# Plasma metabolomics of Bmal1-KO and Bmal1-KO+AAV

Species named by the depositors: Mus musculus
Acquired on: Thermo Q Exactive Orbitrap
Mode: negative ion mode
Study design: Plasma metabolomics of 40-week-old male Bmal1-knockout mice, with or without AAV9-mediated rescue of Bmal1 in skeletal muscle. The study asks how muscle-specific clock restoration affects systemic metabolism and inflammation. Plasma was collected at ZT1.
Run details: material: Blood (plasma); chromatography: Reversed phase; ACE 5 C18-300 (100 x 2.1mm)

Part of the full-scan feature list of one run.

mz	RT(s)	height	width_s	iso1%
212.056	217	3.3e5	4	11
150.056	217	3.1e5	5	10
242.067	217	1.5e5	5	-
445.092	217	1.4e5	5	-
206.049	218	1.5e5	4	-
238.025	218	6.0e5	8	-
587.180	218	1.1e5	5	-
172.061	218	3.4e5	5	9
292.085	219	1.6e5	5	-
160.007	219	1.3e5	4	-
154.014	219	1.1e5	5	-
249.057	219	4.4e5	9	13
265.043	219	2.6e5	8	11
90.027	220	1.6e5	1	-
147.066	220	8.1e5	6	7
263.022	221	7.7e5	4	27
316.041	221	3.7e5	10	11
145.050	221	7.5e5	6	-
102.019	221	2.2e5	5	5
238.986	222	1.8e5	4	7
292.079	223	1.6e5	3	17
174.002	223	1.2e5	12	-
201.038	223	2.7e5	5	5
224.999	224	1.0e5	42	8
297.118	225	2.2e5	5	12
90.027	226	1.6e5	52	-
317.087	227	1.6e5	5	-
253.082	227	4.8e5	5	12
144.066	228	2.0e5	7	-
96.960	228	1.5e5	38	-
96.969	228	1.4e5	16	-
160.061	232	1.9e5	5	8
129.019	233	3.3e5	7	6
147.066	234	1.0e5	12	9
326.110	235	1.8e5	6	16
283.093	236	5.8e5	6	14
197.056	240	1.6e5	11	-
241.046	240	1.2e5	11	-
188.986	241	1.8e5	7	7
127.040	242	1.1e5	10	8
279.995	245	7.1e5	6	10
117.055	245	1.9e5	7	7
96.969	245	1.3e5	14	-
219.077	246	1.6e5	6	13
396.093	246	1.3e5	6	19
213.038	247	4.5e5	8	8
146.938	247	2.3e5	161	-
144.066	249	1.4e5	6	-
142.051	250	5.3e5	6	7
92.927	250	1.3e5	1	-
202.119	254	1.1e5	6	-
143.035	254	1.1e5	7	7
355.125	255	3.2e5	6	16
317.051	259	1.1e5	6	15
396.093	261	1.2e5	6	21
96.960	262	1.3e5	18	-
229.069	266	1.1e5	6	10
185.043	267	5.1e5	6	7
260.023	268	3.9e5	6	11
115.040	268	2.9e5	10	7
96.969	268	1.3e5	33	-
266.089	274	2.0e5	6	-
90.027	274	1.2e5	2	-
158.978	276	3.1e5	161	-
96.960	276	1.1e5	2	-
90.027	277	1.4e5	3	-
159.023	277	1.2e5	6	-
280.041	279	1.0e5	6	-
215.032	280	2.8e5	1	-
202.025	280	1.8e5	3	6
92.927	280	1.4e5	1	-
180.066	280	1.0e5	1	-
178.977	281	3.3e5	162	-
256.080	281	2.8e5	5	10
297.118	281	1.1e5	6	15
201.038	281	3.4e5	12	7
157.011	282	7.6e5	48	-
188.092	282	2.7e5	13	10
238.021	282	1.5e5	7	10
127.001	282	1.5e5	11	-
102.956	282	8.3e5	1	-
179.056	282	5.9e5	2	6
215.032	282	4.3e5	1	-
92.927	282	3.9e5	1	-
104.953	282	2.8e5	1	-
94.925	282	2.5e5	1	-
225.061	282	2.1e5	2	-
343.994	282	1.5e5	2	13
217.029	282	1.4e5	1	-
143.035	282	1.2e5	7	-
180.973	283	2.7e5	158	-
128.959	283	2.5e5	2	-
269.087	283	1.4e5	2	-
144.103	283	2.8e5	10	9
316.101	283	1.8e5	10	-
248.113	283	1.8e5	10	12
96.960	283	1.2e5	24	-
204.124	284	1.2e5	10	10
96.969	285	1.3e5	8	-
90.027	286	1.5e5	13	-
